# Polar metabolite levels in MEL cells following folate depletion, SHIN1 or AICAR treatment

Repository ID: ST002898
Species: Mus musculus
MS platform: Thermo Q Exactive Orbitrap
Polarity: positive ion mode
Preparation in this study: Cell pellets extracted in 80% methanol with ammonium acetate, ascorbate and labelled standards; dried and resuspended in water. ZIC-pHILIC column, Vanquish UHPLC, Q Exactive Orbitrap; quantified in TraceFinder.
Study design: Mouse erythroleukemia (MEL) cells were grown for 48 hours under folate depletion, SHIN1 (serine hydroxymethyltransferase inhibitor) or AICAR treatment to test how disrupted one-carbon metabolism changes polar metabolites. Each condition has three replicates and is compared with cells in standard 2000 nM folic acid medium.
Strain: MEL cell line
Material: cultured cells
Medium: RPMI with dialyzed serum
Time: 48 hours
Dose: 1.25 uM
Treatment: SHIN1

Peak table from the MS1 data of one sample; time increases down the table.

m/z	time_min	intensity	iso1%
240.059	4.71	4.2e5	-
240.062	4.71	3.7e5	-
161.045	4.71	3.1e5	-
143.034	4.71	3.0e5	-
384.083	4.71	2.3e5	15
488.099	4.71	2.2e5	-
154.045	4.71	2.1e5	-
318.049	4.71	2.0e5	-
401.050	4.71	1.9e5	-
450.142	4.72	1.4e6	-
370.098	4.72	7.2e5	16
366.103	4.73	1.2e6	-
349.077	4.73	6.6e5	7
311.037	4.73	5.6e5	-
556.132	4.73	5.4e5	-
449.145	4.73	4.8e5	-
303.082	4.73	4.6e5	-
323.082	4.73	3.8e5	8
498.127	4.73	3.7e5	-
209.053	4.73	3.6e5	-
291.119	4.73	3.6e5	-
477.056	4.73	3.5e5	-
177.040	4.73	3.1e5	-
237.072	4.73	2.9e5	-
151.060	4.73	2.6e5	-
548.073	4.73	2.4e5	-
512.143	4.73	2.0e5	-
242.027	4.73	1.9e5	-
302.106	4.73	1.8e5	-
424.109	4.74	4.3e5	-
294.082	4.74	2.2e5	-
299.124	4.74	2.1e5	-
215.139	4.76	1.6e6	12
144.982	4.76	1.6e6	-
627.178	4.76	1.1e6	-
337.077	4.76	9.9e5	13
336.093	4.76	9.1e5	-
187.072	4.76	7.8e5	-
193.084	4.76	6.3e5	-
176.105	4.76	4.7e5	-
438.125	4.76	4.4e5	-
377.088	4.76	4.0e5	-
227.085	4.76	3.9e5	-
496.037	4.76	3.3e5	-
133.050	4.76	3.1e5	-
184.097	4.76	2.5e5	-
345.047	4.76	2.4e5	-
468.116	4.76	2.4e5	-
467.168	4.76	2.3e5	-
498.036	4.76	2.2e5	19
380.090	4.76	2.0e5	-
436.109	4.76	1.9e5	-
294.063	4.78	3.8e5	-
243.098	4.78	2.9e5	-
309.128	4.78	2.6e5	-
220.045	4.81	1.5e6	-
464.162	4.81	1.0e6	15
388.124	4.81	9.3e5	18
365.119	4.81	8.0e5	-
617.151	4.81	5.7e5	-
530.132	4.81	4.2e5	15
615.221	4.81	3.9e5	-
242.158	4.81	3.8e5	-
524.183	4.81	2.4e5	-
84.044	4.81	1.8e5	-
352.151	4.81	6.8e5	-
176.121	4.83	6.7e5	-
129.107	4.83	5.9e5	-
280.084	4.83	5.9e5	16
166.093	4.83	3.9e5	-
574.068	4.83	3.4e5	-
562.141	4.83	3.1e5	-
624.250	4.83	1.8e5	-
398.110	4.83	1.9e5	-
362.178	4.85	1.1e6	-
379.087	4.85	9.7e5	-
171.040	4.85	7.4e5	-
454.135	4.85	6.7e5	-
540.159	4.85	6.1e5	19
625.248	4.85	5.6e5	-
367.104	4.85	4.5e5	-
400.066	4.85	4.4e5	-
299.087	4.85	4.1e5	-
129.110	4.85	3.8e5	-
430.114	4.85	3.2e5	-
502.156	4.85	2.3e5	-
412.109	4.85	2.3e5	-
539.162	4.85	2.0e5	-
91.717	4.85	2.0e5	-
369.103	4.85	2.0e5	-
131.049	4.88	4.6e5	-
350.089	4.88	3.3e5	-
188.019	4.88	2.6e5	-
222.123	4.88	2.2e5	-
398.151	4.88	1.5e6	9
497.033	4.90	1.2e6	-
431.110	4.90	1.2e6	17
378.084	4.90	1.2e6	-
140.080	4.90	9.9e5	-
158.090	4.90	9.6e5	-
